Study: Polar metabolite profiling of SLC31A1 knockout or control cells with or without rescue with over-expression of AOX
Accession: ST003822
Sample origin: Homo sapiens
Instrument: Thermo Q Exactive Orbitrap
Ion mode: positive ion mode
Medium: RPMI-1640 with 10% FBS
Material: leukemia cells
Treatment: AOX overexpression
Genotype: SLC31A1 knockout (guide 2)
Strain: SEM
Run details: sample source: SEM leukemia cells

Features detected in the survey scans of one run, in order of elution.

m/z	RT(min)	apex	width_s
993.903	11.91	1.1e5	28
828.587	11.91	1.0e5	17
315.067	11.91	9.0e4	17
993.301	11.91	7.9e4	38
337.076	11.91	7.5e4	103
828.754	11.91	7.3e4	24
455.023	11.91	6.5e4	14
993.101	11.91	5.8e4	43
194.085	11.91	5.3e4	133
474.096	11.91	4.4e4	12
398.090	11.91	3.9e4	54
482.113	11.91	3.7e4	34
646.142	11.91	3.5e4	44
236.998	11.91	3.2e4	8
207.061	11.91	3.2e4	12
415.084	11.91	3.0e4	31
636.158	11.91	2.9e4	15
823.425	11.91	2.9e4	18
320.000	11.91	2.8e4	15
512.124	11.91	2.8e4	34
710.216	11.94	1.7e5	40
362.042	11.94	1.4e5	18
243.965	11.94	5.0e4	26
345.049	11.94	4.8e4	20
621.565	11.94	4.7e4	43
400.968	11.94	3.8e4	20
175.181	11.94	3.8e4	54
515.101	11.94	3.7e4	89
420.085	11.94	3.0e4	29
514.103	11.94	2.9e4	134
315.033	11.94	2.8e4	23
357.042	11.96	1.7e5	24
362.082	11.96	8.3e4	14
396.076	11.96	6.1e4	34
362.984	11.96	4.3e4	17
384.966	11.96	3.6e4	11
322.992	11.99	1.3e5	17
585.128	11.99	8.3e4	15
710.502	11.99	7.2e4	43
269.029	11.99	6.1e4	29
618.146	11.99	5.6e4	26
266.051	11.99	4.7e4	11
475.107	11.99	3.9e4	57
493.058	11.99	2.7e4	29
188.129	11.99	2.6e4	18
828.253	12.01	2.2e5	28
488.124	12.01	1.5e5	84
606.084	12.01	1.2e5	12
710.359	12.01	1.1e5	28
455.102	12.01	1.1e5	75
341.002	12.01	1.0e5	18
709.643	12.01	9.1e4	18
398.994	12.01	8.9e4	18
827.751	12.01	6.2e4	38
567.116	12.01	4.0e4	60
478.087	12.01	3.6e4	55
607.111	12.01	3.4e4	69
186.076	12.01	3.0e4	105
461.105	12.01	2.8e4	11
284.991	12.01	2.5e4	24
994.103	12.04	5.8e4	35
830.422	12.04	3.2e4	8
483.991	12.09	1.6e5	20
458.113	12.09	7.4e4	106
342.042	12.09	6.3e4	18
505.959	12.09	5.6e4	25
445.058	12.09	5.0e4	86
523.129	12.09	3.8e4	44
546.989	12.09	3.5e4	21
405.043	12.11	1.9e5	17
320.060	12.11	1.6e5	15
382.077	12.11	1.5e5	17
621.439	12.11	5.4e4	35
423.076	12.11	4.5e4	68
381.081	12.11	3.8e4	15
397.097	12.11	3.5e4	51
383.060	12.11	3.5e4	34
365.050	12.11	3.3e4	11
489.127	12.11	2.9e4	18
335.071	12.11	2.8e4	8
404.080	12.11	2.6e4	25
394.095	12.11	2.5e4	20
399.091	12.14	1.9e5	17
468.097	12.14	6.6e4	51
427.025	12.14	5.0e4	15
500.124	12.14	3.4e4	86
521.075	12.14	3.2e4	77
380.117	12.14	2.4e4	18
463.071	12.17	1.9e5	20
485.053	12.17	1.6e5	17
404.047	12.17	4.6e4	14
353.002	12.17	3.7e4	14
830.504	12.17	3.3e4	26
306.093	12.19	1.6e5	12
328.074	12.19	5.1e4	11
409.058	12.19	4.1e4	14
554.132	12.19	3.8e4	66
501.028	12.19	3.4e4	14
493.096	12.19	3.2e4	38
473.090	12.19	3.0e4	41
